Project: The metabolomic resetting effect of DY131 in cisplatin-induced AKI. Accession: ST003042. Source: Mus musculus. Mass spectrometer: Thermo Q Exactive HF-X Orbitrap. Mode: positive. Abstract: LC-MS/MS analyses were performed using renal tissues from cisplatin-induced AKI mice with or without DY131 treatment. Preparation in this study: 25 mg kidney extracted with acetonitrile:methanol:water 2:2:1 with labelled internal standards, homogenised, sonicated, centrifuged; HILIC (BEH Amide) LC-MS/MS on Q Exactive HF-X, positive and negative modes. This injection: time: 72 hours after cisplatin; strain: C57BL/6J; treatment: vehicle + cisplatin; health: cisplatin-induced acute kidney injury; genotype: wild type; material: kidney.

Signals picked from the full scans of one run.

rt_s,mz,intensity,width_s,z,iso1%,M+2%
223,496.1,6.6e5,5,-,-,-
224,991.7,3.7e6,4,1,54,-
224,518.3,1.8e6,5,-,-,-
224,534.3,8.1e5,5,1,24,-
224,478.3,6.4e5,9,-,-,-
224,790.6,5.8e5,5,1,45,-
225,508.4,2.8e6,4,1,26,-
226,440.3,1.8e6,4,1,33,-
226,494.3,1.2e6,5,-,-,-
226,146.1,6.3e5,5,-,-,-
226,148.0,4.1e5,7,-,-,-
227,416.3,6.2e6,5,1,26,-
227,480.3,3.9e6,4,-,-,-
227,130.1,3.3e6,4,1,4,-
227,207.1,5.5e5,3,-,-,-
227,341.3,4.7e5,5,-,-,-
227,506.4,4.3e5,4,-,-,-
227,482.4,2.2e7,5,1,25,4
227,414.3,2.2e6,4,-,-,-
227,504.3,4.4e5,4,-,-,-
228,468.3,5.0e5,5,-,-,-
229,454.3,4.6e6,4,1,21,-
229,466.3,1.2e6,5,1,26,-
229,412.3,8.1e5,4,1,26,-
229,313.3,4.3e5,4,-,-,-
232,440.3,2.6e6,4,1,22,-
232,388.3,2.4e6,4,1,22,-
232,386.3,8.3e5,5,1,21,-
233,175.1,4.6e6,5,1,6,2
233,141.1,2.4e6,6,-,-,-
233,526.4,1.5e6,4,1,30,-
233,248.2,1.1e6,4,1,14,-
234,275.1,1.2e6,6,-,-,-
234,155.1,5.8e5,16,1,9,-
235,129.1,9.8e5,5,-,-,-
235,84.1,5.9e5,25,-,-,-
236,116.1,3.5e6,5,1,5,-
237,404.1,1.6e6,5,1,17,-
237,380.1,6.2e5,6,1,20,-
237,203.0,4.6e5,4,-,-,-
237,136.6,4.3e5,4,-,-,-
238,137.0,1.6e8,5,1,5,-
238,269.1,2.6e7,5,1,10,-
238,537.2,6.6e6,5,1,25,5
238,178.1,1.3e6,5,-,-,-
238,110.0,6.2e5,5,-,-,-
239,360.3,1.3e6,4,1,15,-
240,141.1,3.5e6,16,-,-,-
240,291.1,1.9e6,10,1,10,-
240,559.1,8.6e5,9,-,-,-
241,307.0,1.8e6,11,1,11,7
241,158.1,1.8e6,12,-,-,-
241,240.1,9.3e5,5,1,16,-
241,102.1,5.2e5,40,-,-,-
242,136.1,2.1e7,25,-,-,-
242,111.1,9.7e5,57,-,-,-
247,158.1,1.5e6,17,-,-,-
249,146.0,3.0e6,10,-,-,-
249,556.4,7.5e5,4,1,27,-
250,191.0,4.0e6,5,1,5,4
250,332.2,4.6e5,4,1,17,-
250,88.0,4.3e5,5,-,-,-
251,260.2,1.4e6,4,1,12,-
252,220.1,2.0e6,4,1,8,-
252,152.1,1.4e6,5,-,-,-
252,203.1,7.6e5,4,1,10,-
257,134.0,7.6e5,10,-,-,-
257,250.0,7.4e5,4,1,6,-
258,144.1,4.5e6,23,-,-,-
260,150.1,1.6e6,5,1,7,-
261,160.1,3.1e6,4,1,8,-
261,244.1,4.4e5,5,1,10,-
263,174.1,4.5e5,5,-,-,-
264,361.3,1.4e6,5,1,22,5
264,188.1,1.2e6,4,-,-,-
264,126.1,7.3e5,5,-,-,-
264,210.1,4.5e5,4,-,-,-
265,214.1,7.0e5,6,1,12,-
265,122.1,6.8e5,9,-,-,-
265,258.1,4.6e5,5,-,-,-
266,112.1,1.2e7,29,1,4,-
266,88.1,2.6e6,4,-,-,-
266,100.1,1.8e6,3,-,-,-
266,223.1,9.9e5,18,-,-,-
268,74.1,4.4e6,4,1,4,-
268,526.3,1.5e6,5,1,28,-
269,246.2,1.3e6,7,1,14,-
270,127.1,5.4e6,18,-,-,-
272,280.1,6.9e5,7,1,9,-
273,104.1,1.5e6,6,-,-,-
274,583.3,6.2e5,4,1,29,7
274,341.3,4.7e5,4,1,25,-
276,302.2,2.1e6,4,1,14,1
276,99.1,1.3e6,20,-,-,-
279,89.0,1.6e6,10,1,11,-
282,232.2,1.2e7,4,1,12,1
284,166.1,1.9e7,6,1,9,-
284,120.1,1.2e7,6,1,7,-
284,103.1,9.9e5,6,-,-,-
285,74.1,1.8e6,4,-,-,-
285,118.1,5.4e5,10,-,-,-
287,152.1,8.9e6,5,1,5,-
287,284.1,5.2e6,4,1,10,1
287,188.1,2.1e6,4,1,10,-
287,205.1,1.7e6,4,-,-,-
287,99.1,1.0e6,4,-,-,-
287,202.1,7.9e5,4,-,-,-
287,172.1,4.7e5,5,-,-,-
288,104.1,4.0e6,4,-,-,-
288,130.1,1.2e6,13,-,-,-
288,322.1,8.5e5,5,1,10,-
288,306.1,8.2e5,5,-,-,-
288,132.1,3.7e7,5,1,5,-
288,86.1,6.8e6,4,-,-,-
288,135.1,2.4e6,5,-,-,-
288,173.1,5.2e5,5,-,-,-
291,104.1,3.5e8,6,1,5,-
291,207.2,2.9e6,5,-,-,-
293,221.2,1.2e7,5,1,10,-
294,118.1,8.4e7,5,1,4,-
294,235.2,2.1e6,3,1,12,-
294,127.1,1.2e6,5,-,-,-
295,140.1,9.0e5,5,-,-,-
295,156.0,4.5e5,5,-,-,-
298,276.2,1.3e6,4,1,16,-
299,132.1,2.0e7,6,1,6,-
299,86.1,5.7e6,6,1,5,-
299,116.1,5.8e5,5,-,-,-
301,186.1,5.4e5,5,-,-,-
301,117.1,4.6e5,8,-,-,-
303,181.0,4.7e6,24,-,-,-
303,218.1,3.8e6,4,1,9,-
303,105.1,2.3e6,6,-,-,-
303,137.0,1.0e6,4,-,-,-
303,112.1,5.5e5,20,-,-,-
304,222.1,1.5e6,24,1,9,-
305,282.1,6.2e6,4,1,11,-
306,130.1,3.5e6,17,1,5,-
307,165.1,1.1e6,44,-,-,-
307,138.1,5.8e5,5,-,-,-
308,136.1,3.1e6,14,-,-,-
310,150.1,6.1e6,6,1,5,4
310,133.0,1.1e6,6,1,11,5
311,104.1,1.0e7,7,-,-,-
311,246.1,4.4e5,4,-,-,-
312,288.1,6.3e5,5,1,12,-
314,162.1,1.2e7,7,1,6,1
314,116.1,8.0e5,7,-,-,-
314,84.0,7.8e5,5,-,-,-
315,176.2,2.0e6,5,-,-,-
315,171.1,1.8e6,7,1,6,-
317,126.0,1.9e8,5,1,2,5
317,167.0,1.9e7,5,1,4,4
317,251.0,1.2e7,4,1,4,8
317,143.1,3.5e6,5,-,-,-
317,501.1,2.5e6,4,-,-,-
317,626.1,1.5e6,5,1,21,-
317,108.0,1.4e6,5,-,-,-
317,376.1,1.2e6,4,-,-,-
317,876.1,8.2e5,5,1,31,-
317,751.1,7.7e5,4,-,-,-
317,246.0,4.9e5,6,-,-,-
317,628.1,4.7e5,5,-,-,-
317,503.1,4.3e5,4,-,-,-
318,137.1,3.3e7,5,1,7,-
318,276.1,1.0e6,5,-,-,-
319,113.0,7.0e5,6,-,-,-
319,187.0,6.9e5,5,-,-,-
320,226.1,9.0e5,4,-,-,-
321,120.1,1.7e7,14,1,5,-
322,102.1,2.4e6,9,-,-,-
323,212.1,2.9e6,4,1,9,-
323,118.1,1.8e7,6,1,5,-
323,229.2,1.8e7,5,1,11,-
323,276.2,2.5e6,5,1,14,-
323,203.1,1.3e6,5,-,-,-
323,148.1,4.5e5,5,-,-,-
324,188.1,1.5e6,6,-,-,-
324,318.2,7.6e5,5,1,16,23
325,141.1,1.6e7,4,1,6,-
325,95.1,2.6e6,4,1,4,-
326,182.1,3.5e6,6,1,10,-
326,241.2,1.6e6,3,1,13,-
327,85.0,2.2e6,5,-,-,-
327,144.1,5.7e5,5,-,-,-
327,145.0,4.3e5,20,-,-,-
328,204.1,1.3e8,5,1,10,1
328,262.2,8.4e5,5,-,-,-
330,184.1,5.8e5,5,-,-,-
331,130.1,4.8e6,4,-,-,-
332,116.1,3.9e7,4,1,5,-
334,192.0,2.8e6,4,-,-,-
334,194.0,4.1e5,5,-,-,-
334,332.9,1.5e7,3,-,-,-
334,84.9,3.6e6,6,-,-,-
334,86.9,1.4e6,6,-,-,-
334,182.9,5.9e5,6,-,-,-
336,80.0,4.8e5,6,-,-,-
337,136.9,9.3e7,5,1,2,15
337,234.9,4.9e7,5,1,4,20
337,332.9,4.0e7,4,1,7,26
337,176.9,1.9e7,8,-,-,-
337,528.8,8.3e6,5,1,10,-
337,430.9,8.0e6,5,1,9,-
337,626.8,7.1e6,5,1,15,-
337,628.8,3.6e6,5,1,13,24
337,178.9,3.5e6,8,-,-,-
337,530.8,3.4e6,5,1,13,18
337,432.9,2.7e6,5,-,-,-
337,290.9,1.9e6,6,-,-,-
337,724.8,1.8e6,5,1,16,-
337,822.8,1.5e6,5,-,-,-
337,372.8,1.4e6,6,-,-,-
337,726.8,1.2e6,5,1,17,20
337,336.9,1.1e6,5,-,-,-
337,666.8,1.1e6,5,-,-,-
337,764.7,9.9e5,5,1,27,-
337,824.8,8.8e5,5,-,-,-
337,96.9,8.4e5,9,-,-,-
337,470.8,8.1e5,6,-,-,-
337,920.7,8.1e5,4,-,-,-
337,238.9,7.1e5,5,-,-,-
337,292.9,6.9e5,6,-,-,-
337,862.7,6.8e5,5,1,34,-
337,766.7,6.7e5,5,-,-,-
337,668.8,6.5e5,5,-,-,-
337,568.8,6.1e5,6,-,-,-
337,140.9,5.9e5,5,-,-,-
337,864.7,5.8e5,5,-,-,-
337,922.8,5.6e5,4,-,-,-
337,374.8,5.5e5,6,-,-,-
337,960.7,5.3e5,5,1,41,-
337,962.7,4.7e5,5,1,32,-
338,94.9,6.5e6,7,-,-,-
341,102.1,2.2e6,11,-,-,-
342,286.1,1.5e6,5,1,11,6
343,248.1,4.1e7,4,1,12,1
344,181.0,1.3e6,7,1,6,-
344,222.1,4.5e5,30,-,-,-
345,120.1,1.2e7,9,1,5,-
345,218.1,4.4e6,5,-,-,-
346,204.1,1.3e7,7,1,8,1
347,181.0,1.3e6,25,-,-,-
347,130.1,7.3e5,10,-,-,-
348,131.1,1.6e6,5,-,-,-
349,76.1,6.0e6,3,1,7,-
350,230.1,7.1e5,4,1,9,-
351,151.1,2.3e7,5,1,6,-
351,114.0,1.3e6,5,-,-,-
352,160.2,1.4e6,3,1,6,-
353,85.1,1.7e6,6,-,-,-
354,245.1,2.5e6,5,1,9,4
354,283.1,9.6e5,5,1,9,11
354,184.1,7.1e5,5,1,7,-
354,146.1,5.0e5,7,-,-,-
357,126.1,2.3e6,8,-,-,-
357,132.1,9.0e5,5,1,5,-
357,109.1,5.7e5,8,-,-,-
358,120.1,5.5e6,16,-,-,-
359,292.2,7.4e5,5,1,12,-
362,130.1,7.1e5,15,-,-,-
363,111.1,5.2e5,14,-,-,-
364,190.1,4.3e5,6,1,7,-
364,110.0,2.4e6,4,-,-,-
364,155.1,1.2e6,3,-,-,-
364,174.1,7.2e5,12,-,-,-
366,260.1,5.5e5,3,-,-,-
367,90.1,9.1e6,5,1,3,-
367,247.1,1.4e6,4,-,-,-
367,116.1,1.4e6,4,-,-,-
367,99.1,6.9e5,5,-,-,-
367,122.1,4.4e5,9,-,-,-
369,132.1,1.7e8,4,1,4,2
369,263.1,6.7e6,4,-,-,-
370,154.1,7.0e7,4,1,4,-
370,176.0,4.1e7,4,1,5,-
370,136.0,2.4e7,4,1,4,-
370,307.1,3.1e6,4,-,-,-
370,216.0,1.9e6,4,-,-,-
370,217.1,1.4e6,4,-,-,-
370,195.1,1.1e6,4,-,-,-
370,170.0,9.9e5,5,-,-,-
370,322.0,4.4e5,6,-,-,-
371,258.0,6.7e6,4,-,-,-
371,340.0,4.5e6,4,-,-,-
371,364.0,1.9e6,4,-,-,-
371,298.0,1.1e6,4,-,-,-
371,446.0,1.0e6,4,-,-,-
372,269.0,6.8e7,4,1,6,1
372,105.0,6.6e7,5,1,2,-
372,187.0,5.7e7,4,1,4,1
372,129.0,3.0e7,5,-,-,-
372,351.0,1.3e7,4,1,9,-
372,146.0,1.3e7,5,1,4,-
372,433.0,1.0e7,4,1,11,-
372,293.0,9.0e6,4,1,5,-
372,227.0,8.4e6,5,1,18,-
372,515.0,6.5e6,4,-,-,-
372,375.0,3.6e6,4,1,9,-
372,539.0,3.1e6,4,-,-,-
372,597.0,3.0e6,4,-,-,-
372,457.0,2.6e6,4,-,-,-
372,621.0,2.3e6,4,-,-,-
372,679.0,1.7e6,4,-,-,-
372,703.0,1.5e6,4,-,-,-
372,480.9,8.9e5,4,-,-,-
372,562.9,8.5e5,4,-,-,-
372,644.9,8.2e5,4,-,-,-
372,497.0,8.1e5,4,-,-,-
372,726.9,6.0e5,4,-,-,-
373,184.1,2.3e7,4,1,7,-
373,250.9,2.4e6,4,-,-,-
373,333.0,1.3e6,4,-,-,-
373,316.9,1.2e6,4,-,-,-
373,398.9,9.1e5,4,-,-,-
373,211.0,5.2e5,5,-,-,-
373,125.0,4.8e5,3,-,-,-
374,234.9,8.8e5,5,-,-,-
374,274.9,6.3e5,5,-,-,-
374,168.9,5.3e5,7,-,-,-
375,162.1,1.4e8,5,1,8,1
375,102.1,8.7e5,6,-,-,-
376,118.1,2.6e6,4,-,-,-
376,203.1,1.3e6,4,1,24,-
377,120.1,2.4e6,9,1,4,-
377,230.1,1.2e6,5,-,-,-
378,132.1,1.6e7,8,1,3,-
379,144.1,2.4e6,4,-,-,-
379,125.1,5.8e5,7,-,-,-
380,146.1,3.5e6,4,-,-,-
382,129.1,4.3e6,5,-,-,-
382,362.2,8.1e5,4,1,15,-
384,190.1,1.1e6,11,-,-,-
385,117.1,1.7e7,4,-,-,-
385,99.1,2.3e6,4,-,-,-
385,176.1,1.8e6,7,-,-,-
386,256.1,6.6e5,7,1,8,-
387,90.1,2.3e6,5,-,-,-
387,214.1,1.4e6,8,-,-,-
388,276.1,5.5e5,5,-,-,-
388,246.1,5.5e5,7,-,-,-
389,241.1,2.6e6,4,1,7,-
389,263.1,2.0e6,4,1,6,-
389,279.0,4.7e5,4,-,-,-
389,229.2,1.2e7,5,1,11,-
389,316.2,2.1e6,9,1,17,-
389,393.2,1.2e6,5,1,20,-
389,148.0,1.1e6,7,-,-,-
390,136.1,2.4e6,18,1,5,2
390,406.1,1.2e6,4,1,15,-
390,217.1,1.2e6,5,1,8,-
390,160.1,8.1e5,4,1,7,-
390,111.1,5.6e5,16,-,-,-
390,174.1,5.5e5,25,-,-,-
392,123.1,1.0e6,11,-,-,-
392,314.2,8.9e5,5,-,-,-
393,104.1,1.1e7,4,1,4,-
393,86.1,2.6e6,4,-,-,-
393,87.0,2.5e6,4,1,3,-
393,255.1,5.7e5,8,-,-,-
394,191.0,6.8e5,4,1,9,-
394,231.2,5.5e5,5,-,-,-
394,258.1,5.1e5,4,-,-,-
395,147.1,6.5e7,6,1,5,1
395,130.0,3.6e7,6,1,7,-
395,84.0,6.6e6,6,1,4,-
395,169.1,5.5e6,6,-,-,-
395,171.1,3.9e6,6,1,9,-
395,318.2,3.4e6,4,1,15,-
395,185.0,1.5e6,6,-,-,-
395,101.1,1.2e6,6,-,-,-
396,214.1,3.1e6,10,1,10,-
396,244.1,1.3e6,4,-,-,-
396,261.1,1.1e6,4,-,-,-
396,283.1,9.3e5,5,-,-,-
396,299.1,5.1e5,5,-,-,-
398,146.1,2.4e7,4,-,-,-
398,199.0,5.6e5,4,1,15,-
399,360.2,2.4e6,5,1,20,-
399,228.1,8.8e5,14,-,-,-
399,106.0,6.3e5,7,1,5,-
401,176.1,3.5e6,5,1,8,-
402,175.1,6.6e6,4,-,-,-
402,133.1,1.3e6,6,-,-,-
402,302.2,4.1e5,5,-,-,-
402,304.2,4.4e7,4,1,15,-
402,170.1,2.5e6,4,-,-,-
404,160.1,1.3e8,5,1,8,-
406,257.0,7.1e5,5,-,-,-
406,166.0,5.1e5,6,-,-,-
406,140.0,4.4e5,5,-,-,-
407,258.1,4.0e8,5,1,9,1
407,515.2,3.6e7,5,1,17,4
407,104.1,1.2e7,5,1,5,-
407,184.1,4.9e6,5,-,-,-
407,772.3,2.0e6,4,-,-,-
407,125.0,1.5e6,5,-,-,-
407,794.3,7.2e5,5,-,-,-
407,483.2,6.4e5,5,-,-,-
407,86.1,5.0e5,5,-,-,-
